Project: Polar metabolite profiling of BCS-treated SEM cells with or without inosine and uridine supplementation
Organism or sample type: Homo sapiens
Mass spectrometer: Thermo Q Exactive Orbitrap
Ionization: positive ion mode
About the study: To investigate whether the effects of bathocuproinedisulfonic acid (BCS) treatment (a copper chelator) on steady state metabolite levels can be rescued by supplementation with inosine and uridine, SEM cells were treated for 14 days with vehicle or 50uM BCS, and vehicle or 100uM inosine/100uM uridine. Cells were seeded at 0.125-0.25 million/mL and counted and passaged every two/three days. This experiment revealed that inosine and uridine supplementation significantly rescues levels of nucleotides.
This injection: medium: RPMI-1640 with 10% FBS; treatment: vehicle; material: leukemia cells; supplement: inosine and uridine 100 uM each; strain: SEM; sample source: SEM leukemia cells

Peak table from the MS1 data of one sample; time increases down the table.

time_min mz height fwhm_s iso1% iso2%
7.17 322.295 8.3e4 8 - -
7.17 247.129 7.5e4 7 - -
7.19 357.081 2.2e5 50 - -
7.19 321.092 1.9e5 51 - -
7.19 187.108 1.8e5 19 - -
7.19 205.118 1.7e5 20 - -
7.19 401.214 1.5e5 37 - -
7.19 231.030 1.2e5 12 - -
7.19 242.175 9.9e4 16 - -
7.19 346.124 9.6e4 7 - -
7.19 253.147 9.4e4 6 - -
7.19 178.035 9.3e4 6 - -
7.19 750.404 8.9e4 13 - -
7.21 303.068 2.2e5 44 - -
7.21 263.087 1.5e5 29 - -
7.21 314.084 1.3e5 22 - -
7.23 231.097 5.0e5 65 - -
7.23 277.102 2.5e5 19 - -
7.23 248.017 1.2e5 17 - -
7.23 304.065 1.2e5 31 - -
7.23 310.310 1.0e5 6 - -
7.23 233.026 9.8e4 12 - -
7.23 100.039 8.9e4 19 - -
7.23 160.097 8.9e4 14 - -
7.25 166.071 5.5e5 34 - -
7.25 146.980 4.1e5 27 - -
7.25 403.084 1.7e5 58 - -
7.25 230.006 1.6e5 38 - -
7.25 345.042 1.5e5 15 - -
7.25 335.058 1.3e5 20 - -
7.25 332.146 9.5e4 6 - -
7.25 152.071 8.8e4 10 - -
7.25 254.211 8.0e4 9 - -
7.25 290.056 7.6e4 8 - -
7.27 220.081 6.3e5 94 - -
7.27 234.076 2.8e5 39 - -
7.27 265.103 2.2e5 7 - -
7.27 123.040 1.9e5 66 - -
7.27 400.144 1.1e5 14 - -
7.27 101.071 9.3e4 6 - -
7.27 81.045 9.1e4 9 - -
7.27 288.069 9.1e4 7 - -
7.27 163.112 8.8e4 9 - -
7.29 216.050 1.2e5 12 - -
7.31 273.058 2.8e5 17 - -
7.33 131.162 2.8e5 66 - -
7.33 358.125 1.9e5 24 - -
7.33 256.043 1.1e5 14 - -
7.33 419.080 9.6e4 9 - -
7.33 353.324 9.6e4 8 - -
7.34 291.068 7.8e5 31 - -
7.34 202.180 1.4e5 29 - -
7.34 366.132 1.3e5 6 - -
7.34 155.107 9.7e4 6 - -
7.34 838.628 8.8e4 5 - -
7.36 124.999 9.0e5 6 - -
7.36 174.128 1.3e5 57 - -
7.36 199.144 1.3e5 10 - -
7.36 128.107 8.9e4 18 - -
7.38 179.064 1.0e5 37 - -
7.40 283.175 1.2e5 5 - -
7.40 424.089 1.0e5 8 - -
7.42 98.984 3.5e5 12 - -
7.42 71.073 2.1e5 8 - -
7.42 125.071 1.7e5 70 - -
7.44 175.072 2.1e5 14 - -
7.44 220.101 1.9e5 18 - -
7.44 416.001 1.5e5 31 - -
7.44 396.394 1.2e5 10 - -
7.44 118.065 1.1e5 14 - -
7.44 344.227 9.5e4 15 - -
7.46 290.134 3.6e5 21 - -
7.46 294.109 2.5e5 12 - -
7.46 401.136 1.4e5 13 - -
7.48 332.095 4.4e5 17 - -
7.48 292.102 3.2e5 23 - -
7.48 499.216 2.7e5 12 - -
7.48 187.126 2.0e5 37 - -
7.48 258.152 1.4e5 7 - -
7.48 276.089 1.3e5 28 - -
7.50 310.112 5.8e5 20 - -
7.50 258.136 4.5e5 18 - -
7.50 258.079 3.2e5 8 - -
7.50 173.092 2.0e5 8 - -
7.50 676.062 1.9e5 9 - -
7.50 112.087 1.5e5 16 - -
7.50 170.096 1.4e5 39 - -
7.50 277.199 1.3e5 57 - -
7.52 394.134 4.9e5 18 - -
7.52 71.073 3.9e5 7 - -
7.52 201.087 3.4e5 23 - -
7.52 430.127 2.8e5 17 - -
7.52 151.097 2.2e5 6 - -
7.52 446.159 2.0e5 11 - -
7.52 681.481 1.1e5 32 - -
7.54 132.107 7.7e5 11 - -
7.54 98.984 7.1e5 7 - -
7.54 132.059 5.2e5 17 - -
7.54 132.056 4.6e5 9 - -
7.54 90.091 2.8e5 17 - -
